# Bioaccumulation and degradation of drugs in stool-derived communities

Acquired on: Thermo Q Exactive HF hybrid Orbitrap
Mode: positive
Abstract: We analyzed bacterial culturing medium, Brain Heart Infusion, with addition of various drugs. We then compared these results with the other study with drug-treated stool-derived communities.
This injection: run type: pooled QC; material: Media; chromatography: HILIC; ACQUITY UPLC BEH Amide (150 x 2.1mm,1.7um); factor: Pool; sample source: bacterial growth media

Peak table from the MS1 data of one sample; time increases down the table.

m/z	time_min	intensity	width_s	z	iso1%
724.402	2.19	3.7e5	2	-	-
339.166	2.19	3.6e5	3	-	-
415.219	2.19	3.5e5	7	-	-
213.124	2.20	3.9e6	3	1	10
455.262	2.20	3.9e6	2	1	22
229.064	2.20	3.8e6	2	-	-
251.114	2.20	3.1e6	2	-	-
115.087	2.20	2.9e6	2	-	-
185.129	2.20	2.0e6	2	1	11
153.054	2.20	1.9e6	2	-	-
376.161	2.20	1.7e6	2	-	-
88.076	2.20	1.3e6	2	-	-
258.109	2.20	1.3e6	2	-	-
378.166	2.20	1.1e6	2	-	-
268.104	2.20	1.0e6	2	-	-
210.160	2.20	9.2e5	2	-	-
461.334	2.20	8.3e5	2	-	-
547.298	2.20	8.2e5	2	-	-
441.223	2.20	7.6e5	3	-	-
355.162	2.20	7.6e5	2	-	-
428.251	2.20	7.6e5	2	-	-
210.135	2.20	7.3e5	2	-	-
419.190	2.20	7.2e5	2	-	-
259.129	2.20	7.1e5	2	-	-
185.092	2.20	6.7e5	2	-	-
618.362	2.20	6.1e5	2	-	-
302.171	2.20	6.0e5	4	-	-
104.071	2.20	6.0e5	15	-	-
182.081	2.20	5.9e5	3	-	-
351.202	2.20	5.9e5	2	-	-
99.301	2.20	5.7e5	2	-	-
442.266	2.20	5.4e5	2	-	-
414.235	2.20	5.2e5	2	-	-
210.111	2.20	5.2e5	2	-	-
135.030	2.20	5.1e5	2	-	-
519.293	2.20	5.1e5	2	-	-
240.123	2.20	4.6e5	2	-	-
99.303	2.20	4.1e5	2	-	-
507.209	2.20	3.9e5	5	-	-
228.135	2.20	3.9e5	5	-	-
62.036	2.20	3.7e5	2	-	-
231.237	2.20	3.7e5	4	-	-
264.244	2.20	3.6e5	2	-	-
414.188	2.20	3.5e5	4	-	-
304.166	2.21	4.2e6	2	1	18
164.128	2.21	2.6e6	2	1	10
404.133	2.21	2.2e6	2	-	-
239.139	2.21	1.7e6	2	-	-
604.346	2.21	1.6e6	2	1	41
209.129	2.21	1.4e6	3	-	-
271.165	2.21	1.3e6	2	-	-
240.171	2.21	1.3e6	2	-	-
236.176	2.21	1.1e6	2	-	-
225.087	2.21	1.1e6	2	-	-
140.082	2.21	1.1e6	2	-	-
335.146	2.21	9.9e5	2	-	-
346.234	2.21	9.1e5	3	-	-
258.134	2.21	7.9e5	3	-	-
358.209	2.21	7.1e5	2	-	-
232.129	2.21	6.1e5	3	-	-
172.957	2.21	5.3e5	5	-	-
279.101	2.21	5.2e5	2	-	-
123.055	2.21	4.9e5	2	-	-
379.198	2.21	4.4e5	2	-	-
190.108	2.21	4.1e5	3	-	-
720.382	2.21	3.8e5	3	-	-
322.140	2.21	3.5e5	2	-	-
689.435	2.22	2.3e6	3	1	35
358.143	2.22	1.7e6	3	1	18
235.075	2.22	1.6e6	2	-	-
429.235	2.22	7.9e5	2	-	-
279.668	2.22	5.8e5	2	-	-
236.059	2.22	4.5e5	3	-	-
199.108	2.22	4.5e5	7	-	-
183.077	2.22	3.9e5	3	-	-
315.182	2.22	3.5e5	2	-	-
250.119	2.22	3.5e5	3	-	-
344.182	2.22	2.3e6	2	1	12
225.123	2.22	1.6e6	2	-	-
345.221	2.22	1.2e6	3	2	39
203.129	2.22	9.0e5	2	-	-
484.313	2.22	6.5e5	2	-	-
193.097	2.22	5.8e5	2	-	-
219.098	2.22	3.9e5	4	-	-
132.572	2.22	3.5e5	2	-	-
373.245	2.22	3.3e5	5	-	-
180.102	2.23	3.9e6	2	1	10
233.103	2.23	1.9e6	2	-	-
317.182	2.23	8.6e5	3	-	-
232.168	2.23	6.3e5	4	-	-
162.076	2.23	6.2e5	3	-	-
653.340	2.23	4.8e5	3	-	-
189.123	2.23	3.8e5	5	-	-
343.188	2.24	2.9e6	2	1	15
715.065	2.24	2.4e6	2	1	7
711.070	2.24	2.3e6	2	1	10
338.182	2.24	2.1e6	2	1	18
419.232	2.24	1.8e6	2	-	-
709.073	2.24	1.0e6	2	-	-
474.235	2.24	9.6e5	2	-	-
